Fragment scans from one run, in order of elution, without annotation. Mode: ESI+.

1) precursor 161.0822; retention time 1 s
| m/e | INTENSITY |
| ---: | ---: |
| 54.035 | 209 |
| 68.050 | 452 |
| 69.045 | 67 |
| 79.029 | 66 |
| 92.050 | 74 |
| 93.045 | 805 |
| 95.061 | 189 |
| 96.045 | 248 |
| 119.061 | 210 |
| 119.086 | 65 |
| 120.056 | 999 |
| 121.064 | 275 |
| 134.071 | 190 |
| 161.082 | 989 |

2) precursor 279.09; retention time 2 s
| m/e | INTENSITY |
| ---: | ---: |
| 57.071 | 48 |
| 71.086 | 52 |
| 149.023 | 999 |
| 150.028 | 41 |
| 204.786 | 46 |
| 219.057 | 163 |
| 279.093 | 275 |

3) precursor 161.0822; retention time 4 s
| m/e | INTENSITY |
| ---: | ---: |
| 68.050 | 386 |
| 79.029 | 104 |
| 93.045 | 788 |
| 95.061 | 126 |
| 96.045 | 299 |
| 105.070 | 235 |
| 108.056 | 82 |
| 111.056 | 110 |
| 119.061 | 252 |
| 120.056 | 999 |
| 121.064 | 391 |
| 133.102 | 78 |
| 134.071 | 117 |
| 161.083 | 999 |

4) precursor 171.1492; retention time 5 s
| m/e | INTENSITY |
| ---: | ---: |
| 72.045 | 623 |
| 83.086 | 192 |
| 89.071 | 999 |
| 171.149 | 692 |

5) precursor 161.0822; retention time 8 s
| m/e | INTENSITY |
| ---: | ---: |
| 54.035 | 79 |
| 68.050 | 366 |
| 79.029 | 172 |
| 93.045 | 671 |
| 95.061 | 192 |
| 96.045 | 175 |
| 105.070 | 64 |
| 108.056 | 78 |
| 119.061 | 221 |
| 119.086 | 57 |
| 120.056 | 948 |
| 121.063 | 232 |
| 134.071 | 248 |
| 161.082 | 999 |

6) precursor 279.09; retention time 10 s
| m/e | INTENSITY |
| ---: | ---: |
| 149.023 | 999 |
| 219.056 | 50 |
| 279.092 | 263 |

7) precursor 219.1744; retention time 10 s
| m/e | INTENSITY |
| ---: | ---: |
| 63.953 | 999 |
| 91.866 | 48 |
| 102.949 | 55 |
| 161.133 | 52 |
| 179.779 | 55 |
| 202.949 | 51 |
| 219.175 | 281 |

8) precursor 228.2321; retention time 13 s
| m/e | INTENSITY |
| ---: | ---: |
| 53.495 | 52 |
| 64.207 | 373 |
| 64.211 | 410 |
| 70.311 | 52 |
| 88.077 | 72 |
| 96.775 | 134 |
| 97.129 | 54 |
| 118.810 | 52 |
| 228.232 | 999 |

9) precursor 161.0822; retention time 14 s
| m/e | INTENSITY |
| ---: | ---: |
| 54.035 | 164 |
| 68.050 | 380 |
| 79.029 | 138 |
| 92.050 | 66 |
| 93.045 | 732 |
| 95.061 | 170 |
| 96.045 | 230 |
| 111.055 | 55 |
| 119.061 | 205 |
| 119.085 | 60 |
| 120.056 | 804 |
| 121.064 | 201 |
| 134.071 | 180 |
| 161.082 | 999 |

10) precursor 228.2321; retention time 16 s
| m/e | INTENSITY |
| ---: | ---: |
| 56.077 | 67 |
| 111.144 | 59 |
| 207.969 | 61 |
| 228.232 | 999 |

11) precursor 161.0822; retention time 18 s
| m/e | INTENSITY |
| ---: | ---: |
| 54.035 | 141 |
| 68.050 | 370 |
| 69.045 | 70 |
| 79.030 | 69 |
| 93.045 | 725 |
| 95.061 | 144 |
| 96.045 | 288 |
| 105.070 | 77 |
| 111.056 | 77 |
| 119.061 | 197 |
| 120.056 | 737 |
| 121.064 | 263 |
| 134.071 | 163 |
| 161.082 | 999 |

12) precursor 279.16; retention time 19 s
| m/e | INTENSITY |
| ---: | ---: |
| 57.071 | 47 |
| 71.086 | 41 |
| 149.023 | 999 |

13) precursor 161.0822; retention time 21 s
| m/e | INTENSITY |
| ---: | ---: |
| 54.034 | 77 |
| 68.050 | 388 |
| 79.029 | 210 |
| 92.050 | 67 |
| 93.045 | 614 |
| 95.061 | 206 |
| 96.045 | 261 |
| 105.070 | 106 |
| 111.056 | 56 |
| 120.056 | 702 |
| 121.063 | 311 |
| 134.071 | 186 |
| 159.004 | 53 |
| 161.083 | 999 |

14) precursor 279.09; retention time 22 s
| m/e | INTENSITY |
| ---: | ---: |
| 57.071 | 55 |
| 71.086 | 50 |
| 149.023 | 999 |
| 219.057 | 45 |
| 279.092 | 225 |

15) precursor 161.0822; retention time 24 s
| m/e | INTENSITY |
| ---: | ---: |
| 54.035 | 176 |
| 65.017 | 135 |
| 68.050 | 415 |
| 92.050 | 117 |
| 93.045 | 757 |
| 95.061 | 207 |
| 96.045 | 163 |
| 107.061 | 106 |
| 111.056 | 124 |
| 119.061 | 223 |
| 120.056 | 939 |
| 121.064 | 359 |
| 134.071 | 218 |
| 161.082 | 999 |

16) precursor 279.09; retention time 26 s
| m/e | INTENSITY |
| ---: | ---: |
| 57.071 | 43 |
| 149.023 | 999 |
| 219.058 | 55 |
| 279.093 | 250 |

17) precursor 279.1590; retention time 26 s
| m/e | INTENSITY |
| ---: | ---: |
| 57.071 | 44 |
| 63.947 | 455 |
| 63.951 | 148 |
| 149.023 | 999 |
| 219.057 | 62 |

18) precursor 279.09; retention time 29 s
| m/e | INTENSITY |
| ---: | ---: |
| 57.070 | 48 |
| 100.031 | 48 |
| 149.023 | 999 |
| 196.018 | 46 |
| 219.057 | 81 |
| 279.093 | 329 |

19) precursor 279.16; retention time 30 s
| m/e | INTENSITY |
| ---: | ---: |
| 63.948 | 419 |
| 63.951 | 227 |
| 149.023 | 999 |
| 219.058 | 81 |

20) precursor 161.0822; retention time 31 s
| m/e | INTENSITY |
| ---: | ---: |
| 54.035 | 57 |
| 68.050 | 355 |
| 69.045 | 61 |
| 79.030 | 141 |
| 92.050 | 54 |
| 93.045 | 725 |
| 95.061 | 160 |
| 96.045 | 209 |
| 111.056 | 65 |
| 119.060 | 218 |
| 120.056 | 844 |
| 121.064 | 326 |
| 134.071 | 195 |
| 161.082 | 999 |

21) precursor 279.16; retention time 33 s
| m/e | INTENSITY |
| ---: | ---: |
| 149.023 | 999 |

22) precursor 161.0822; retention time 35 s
| m/e | INTENSITY |
| ---: | ---: |
| 54.035 | 124 |
| 66.081 | 91 |
| 68.050 | 418 |
| 69.045 | 57 |
| 79.030 | 74 |
| 92.050 | 69 |
| 93.045 | 591 |
| 95.061 | 180 |
| 96.045 | 177 |
| 119.061 | 199 |
| 120.056 | 836 |
| 121.064 | 308 |
| 134.071 | 182 |
| 161.082 | 999 |

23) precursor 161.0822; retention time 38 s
| m/e | INTENSITY |
| ---: | ---: |
| 54.034 | 226 |
| 68.050 | 338 |
| 79.029 | 70 |
| 93.045 | 671 |
| 95.061 | 184 |
| 96.045 | 200 |
| 105.070 | 95 |
| 111.055 | 70 |
| 119.060 | 207 |
| 120.056 | 999 |
| 121.063 | 282 |
| 133.101 | 62 |
| 134.071 | 213 |
| 161.083 | 982 |

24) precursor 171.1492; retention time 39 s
| m/e | INTENSITY |
| ---: | ---: |
| 72.045 | 868 |
| 83.086 | 306 |
| 89.071 | 999 |
| 171.149 | 847 |

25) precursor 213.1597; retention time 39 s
| m/e | INTENSITY |
| ---: | ---: |
| 65.072 | 304 |
| 88.076 | 999 |
| 114.055 | 85 |
| 131.081 | 52 |
| 213.160 | 104 |

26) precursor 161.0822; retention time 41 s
| m/e | INTENSITY |
| ---: | ---: |
| 54.035 | 134 |
| 68.050 | 354 |
| 79.030 | 67 |
| 93.045 | 694 |
| 95.061 | 164 |
| 96.045 | 313 |
| 105.070 | 75 |
| 107.061 | 74 |
| 108.056 | 76 |
| 119.061 | 167 |
| 120.056 | 867 |
| 121.064 | 346 |
| 134.072 | 188 |
| 161.083 | 999 |

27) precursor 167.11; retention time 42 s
| m/e | INTENSITY |
| ---: | ---: |
| 81.071 | 57 |
| 107.086 | 104 |
| 121.065 | 82 |
| 149.023 | 999 |
| 167.106 | 63 |

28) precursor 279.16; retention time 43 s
| m/e | INTENSITY |
| ---: | ---: |
| 71.086 | 55 |
| 149.023 | 999 |
| 219.057 | 42 |

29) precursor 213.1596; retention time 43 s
| m/e | INTENSITY |
| ---: | ---: |
| 88.076 | 999 |
| 136.856 | 57 |
| 169.013 | 52 |
| 213.160 | 129 |

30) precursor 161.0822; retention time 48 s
| m/e | INTENSITY |
| ---: | ---: |
| 54.035 | 105 |
| 68.050 | 413 |
| 69.045 | 71 |
| 79.030 | 159 |
| 92.050 | 74 |
| 93.045 | 823 |
| 95.061 | 260 |
| 96.045 | 286 |
| 111.055 | 62 |
| 119.060 | 197 |
| 120.056 | 817 |
| 121.064 | 286 |
| 134.071 | 228 |
| 161.082 | 999 |

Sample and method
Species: Euphorbiaceae
Instrument: Q-Exactive Plus
Preparation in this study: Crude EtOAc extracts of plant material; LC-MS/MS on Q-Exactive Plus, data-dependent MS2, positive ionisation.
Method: Q-Exactive Plus, ddMS2, positive mode
Setting: New Caledonia
Extract: ethyl acetate
Material: plant crude extract
Study: New Caledonian Euphorbiaceae part2
